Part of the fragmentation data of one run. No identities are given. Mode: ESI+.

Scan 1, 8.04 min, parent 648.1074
1. 648.1068(100%)
2. 365.0986(13%)
3. 645.4207(7%)
4. 117.0651(6%)
5. 645.4998(5%)
6. 447.2860(4%)
7. 505.3296(4%)
8. 645.6780(4%)
9. 621.4009(4%)
10. 645.5508(4%)

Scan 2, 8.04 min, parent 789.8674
1. 789.8671(100%)
2. 117.0666(7%)
3. 599.8889(6%)
4. 786.5500(6%)
5. 563.3533(5%)
6. 787.4695(5%)
7. 389.2421(4%)
8. 518.3333(4%)
9. 365.0907(3%)
10. 738.4894(3%)

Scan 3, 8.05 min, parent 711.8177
1. 711.8173(100%)
2. 607.3901(11%)
3. 664.4581(9%)
4. 365.0925(7%)
5. 186.1032(7%)
6. 663.4563(7%)
7. 608.3893(6%)
8. 389.2410(6%)
9. 495.2665(5%)
10. 709.4536(5%)

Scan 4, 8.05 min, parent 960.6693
1. 960.6707(100%)
2. 905.7728(10%)
3. 175.1127(7%)
4. 157.0830(6%)
5. 99.0506(4%)
6. 389.2415(4%)
7. 906.7564(4%)
8. 505.3292(3%)
9. 186.1051(3%)
10. 911.6358(3%)

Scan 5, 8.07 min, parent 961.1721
1. 961.1717(100%)
2. 905.7645(13%)
3. 906.7687(7%)
4. 175.1138(5%)
5. 99.0538(4%)
6. 679.4634(4%)
7. 117.0648(3%)
8. 621.4138(3%)
9. 273.1730(3%)
10. 365.0971(3%)

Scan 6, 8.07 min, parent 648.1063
1. 648.1079(100%)
2. 645.4938(7%)
3. 365.0923(7%)
4. 645.6799(6%)
5. 447.2856(4%)
6. 646.1788(3%)
7. 389.2453(3%)
8. 645.5520(3%)
9. 645.9183(3%)
10. 505.3340(3%)

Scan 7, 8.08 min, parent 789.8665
1. 789.8683(100%)
2. 787.4792(6%)
3. 365.0955(6%)
4. 175.1098(5%)
5. 787.4366(4%)
6. 786.0463(4%)
7. 505.3188(4%)
8. 607.4023(4%)
9. 389.2352(4%)
10. 396.2242(4%)

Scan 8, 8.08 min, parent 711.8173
1. 711.8154(100%)
2. 607.3884(16%)
3. 608.3936(13%)
4. 663.4557(13%)
5. 365.0968(12%)
6. 664.4583(9%)
7. 552.3282(8%)
8. 551.3209(8%)
9. 389.2408(7%)
10. 504.3222(7%)

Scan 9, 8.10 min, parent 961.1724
1. 961.1715(100%)
2. 905.7637(15%)
3. 906.7681(8%)
4. 175.1124(6%)
5. 389.2463(5%)
6. 679.4521(3%)
7. 157.0805(3%)
8. 186.1025(3%)
9. 911.6518(3%)
10. 157.1014(3%)

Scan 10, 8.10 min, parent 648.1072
1. 648.1071(100%)
2. 645.4903(10%)
3. 645.6791(7%)
4. 365.0933(7%)
5. 646.4971(6%)
6. 645.4105(5%)
7. 645.9195(5%)
8. 233.1595(4%)
9. 389.2424(3%)
10. 646.4307(3%)

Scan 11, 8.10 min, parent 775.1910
1. 775.1919(100%)
2. 772.4999(7%)
3. 365.0983(6%)
4. 771.4899(6%)
5. 115.0479(4%)
6. 233.1584(4%)
7. 99.0518(4%)
8. 773.5157(4%)
9. 628.4000(3%)
10. 635.4130(3%)

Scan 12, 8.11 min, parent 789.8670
1. 789.8654(100%)
2. 787.4608(13%)
3. 365.0926(8%)
4. 737.5004(8%)
5. 787.0593(8%)
6. 425.2589(7%)
7. 621.4104(7%)
8. 787.6087(7%)
9. 786.6643(7%)
10. 175.1120(6%)

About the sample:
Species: Amycolatopsis sp. AA4
Instrument: impact HD
Study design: Amycolatopsis sp. AA4 was grown on ISP2 agar and extracted to profile its metabolites by LC-MS/MS. Culture extracts are run alongside uninoculated medium controls, analysis blanks and pooled QC samples.
Preparation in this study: Culture on ISP2 agar 4 days, extracted with 50% MeOH/water, freeze-dried and resuspended; UltiMate 3000 UPLC, Kinetex 1.7 um C18 column, Bruker Maxis Impact Q-TOF, ESI positive.
Genome: CP024894
Time: 4 days
Extract: 50% methanol in water
Method: C18 reversed phase, positive ESI, Q-TOF (impact HD)
Medium: ISP2 agar
Strain: AA4
Title: Amycolatopsis sp AA4 - small dataset
